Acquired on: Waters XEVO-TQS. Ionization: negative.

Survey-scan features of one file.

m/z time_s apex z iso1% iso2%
200.765 206 4.6e6 - - -
200.894 206 4.5e6 - - -
201.214 206 4.4e6 - - -
140.585 206 3.9e6 - - -
151.341 206 3.7e6 - - -
499.079 206 2.8e6 - - -
284.310 206 1.7e6 - - -
498.503 206 1.6e6 - - -
281.237 206 1.2e6 - - -
140.521 208 3.8e6 - - -
477.763 208 3.2e6 - - -
256.462 208 2.1e6 - - -
158.960 208 1.6e6 - - -
135.975 208 1.3e6 - - -
283.926 208 1.2e6 - - -
137.064 211 2.6e6 - - -
137.000 211 1.9e6 - - -
92.888 211 1.9e6 - - -
60.043 211 1.6e6 - - -
632.348 213 2.0e6 - - -
167.282 213 1.1e6 - - -
269.138 213 9.1e5 - - -
165.938 216 8.9e6 - - -
165.810 216 8.4e6 - - -
165.874 216 8.1e6 - - -
166.066 216 7.6e6 - - -
477.827 216 6.3e6 - - -
166.194 216 6.3e6 - - -
165.746 216 6.1e6 - - -
166.130 216 6.1e6 - - -
166.002 216 5.8e6 - - -
165.682 216 5.6e6 - - -
450.045 216 5.4e6 - - -
254.670 216 5.4e6 - - -
478.083 216 5.0e6 - - -
166.258 216 4.8e6 - - -
478.531 216 4.1e6 - - -
283.478 216 4.0e6 - - -
121.954 216 3.4e6 - - -
122.082 216 3.2e6 - - -
